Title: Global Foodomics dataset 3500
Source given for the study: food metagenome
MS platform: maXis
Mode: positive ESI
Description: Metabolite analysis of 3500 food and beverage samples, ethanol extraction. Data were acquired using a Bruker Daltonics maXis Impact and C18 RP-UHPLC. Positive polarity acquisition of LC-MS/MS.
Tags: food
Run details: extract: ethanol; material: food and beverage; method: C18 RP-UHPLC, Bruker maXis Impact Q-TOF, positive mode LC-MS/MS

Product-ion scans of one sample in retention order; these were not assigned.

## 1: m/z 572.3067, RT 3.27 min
195.1147 12
197.1257 8
213.0865 20
213.1237 53
215.1386 48
230.1135 100
231.1172 11
243.1344 34
310.1763 72
329.1830 11

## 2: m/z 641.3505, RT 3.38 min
86.0969 6
116.0686 6
185.0920 22
185.1644 17
213.1233 100
213.1602 13
214.1263 14
300.1532 10
342.2019 7
602.0229 19

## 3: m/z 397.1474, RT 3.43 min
86.0979 11
136.0766 36
163.0416 15
182.9980 13
201.0088 13
237.1239 56
303.0514 65
304.0543 19
377.0176 15
397.1472 100

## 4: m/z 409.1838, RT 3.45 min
86.0968 7
129.1033 3
163.0382 21
212.1215 3
225.0137 3
229.1232 3
230.1431 3
247.0590 5
323.1959 7
409.1832 100

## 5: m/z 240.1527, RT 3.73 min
70.0661 6
93.0439 6
95.0608 11
105.0012 5
110.0712 100
111.0773 6
166.0594 6
178.1332 36
179.1352 7
223.1548 22

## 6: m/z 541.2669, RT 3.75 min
116.0716 15
136.0757 98
137.0787 17
200.1401 6
213.1241 6
215.1383 20
299.1396 100
300.1433 20
327.1336 37
328.1390 9

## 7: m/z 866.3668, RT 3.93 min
136.0753 24
185.0928 12
205.0975 12
224.1049 11
242.1129 13
313.1526 26
517.2427 100
518.2438 33
662.2847 13
866.3751 15

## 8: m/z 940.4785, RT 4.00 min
183.1498 10
299.1398 13
305.1468 10
327.1312 17
369.2183 11
497.2704 15
515.2828 100
516.2870 23
614.3513 9
940.4802 19

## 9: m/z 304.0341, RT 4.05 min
98.9754 39
137.0224 44
151.0069 56
153.0177 75
169.0175 100
187.0277 93
201.0531 36
205.0361 37
229.0511 68
257.0447 41

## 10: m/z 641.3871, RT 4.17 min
171.1122 19
181.0971 46
199.1079 53
294.1810 20
312.1954 24
395.2262 100
396.2283 29
413.2418 65
508.3114 36
526.3242 32

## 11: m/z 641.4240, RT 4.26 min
185.1648 68
201.1239 14
213.1607 100
296.1978 34
312.2284 20
314.2084 14
395.2648 67
396.2697 15
413.2755 32
508.3514 30

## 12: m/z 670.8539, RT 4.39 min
173.1282 11
201.1233 15
271.0612 11
293.0428 100
294.0422 16
359.0945 11
587.1376 27
622.0335 9
623.0301 11
629.1498 16

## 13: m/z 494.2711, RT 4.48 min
494.2677 100
494.7707 51

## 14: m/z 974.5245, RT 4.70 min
213.1235 100
214.1260 12
226.1208 5
245.1338 5
340.1594 16
365.2189 7
453.2457 7
454.2478 6
479.2651 6
864.4554 7

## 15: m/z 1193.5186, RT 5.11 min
405.1082 13
449.0886 23
451.1046 34
765.4233 11
767.4335 5
768.4240 6
783.4130 5
1149.5164 7
1193.5194 100

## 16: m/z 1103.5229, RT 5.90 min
1103.5210 100

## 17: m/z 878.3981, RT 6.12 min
308.1263 100
309.1296 19
310.1321 2
326.1366 11
327.1401 2
593.2621 2

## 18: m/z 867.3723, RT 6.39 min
437.1971 5
453.1671 100
454.1705 33
455.1651 12
456.1635 2

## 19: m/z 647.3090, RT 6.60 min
283.0174 2
334.1418 100
335.1446 21
336.1555 16
337.1045 20
337.1606 2
338.1086 3
352.1491 2

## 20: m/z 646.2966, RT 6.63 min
283.0174 2
334.1419 100
335.1445 23
336.1491 5
337.1048 19
337.1627 2
338.1058 2
352.1523 4
353.1496 2
644.0096 3

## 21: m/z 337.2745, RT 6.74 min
215.9930 100
240.1022 96

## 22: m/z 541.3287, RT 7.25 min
86.0975 4
104.1082 25
146.9813 23
339.2903 28
340.2925 3
364.1876 3
485.2624 100
486.2657 17
539.3174 55
541.3323 4

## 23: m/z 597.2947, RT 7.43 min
95.0852 8
184.0731 100
197.0623 10
199.0744 11
227.0704 40
228.0761 9
286.1431 17
287.1476 10
312.1586 10
341.3047 81

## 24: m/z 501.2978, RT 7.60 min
120.9669 8
145.9975 3
195.0036 14
341.3063 51
342.3087 8
381.2976 6
443.2529 15
461.2647 100
462.2655 17
477.2290 4

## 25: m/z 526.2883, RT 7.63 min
86.0966 3
104.1070 22
124.9997 4
184.0734 100
185.0763 5
258.1099 3
341.3053 4
506.3605 6
507.3641 2
524.3710 24

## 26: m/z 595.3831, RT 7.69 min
104.1058 4
184.0719 18
512.2013 4
595.3847 100

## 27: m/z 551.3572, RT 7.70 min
86.0973 3
125.0009 3
184.0738 100
185.0769 6
215.0186 2
337.2740 5
367.3260 2
489.2787 2
532.3645 2
551.3562 63

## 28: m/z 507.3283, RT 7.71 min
109.1034 3
336.3257 9
367.3229 27
368.3262 5
461.2676 5
507.3294 100

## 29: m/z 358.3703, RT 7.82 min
88.0778 9
106.0862 4
340.3591 12
358.3682 100

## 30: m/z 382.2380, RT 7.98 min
84.0795 11
98.0611 14
131.0485 17
135.0446 100
136.0471 13
161.0601 14
175.0756 8
187.0764 10
283.1669 11
382.2377 89
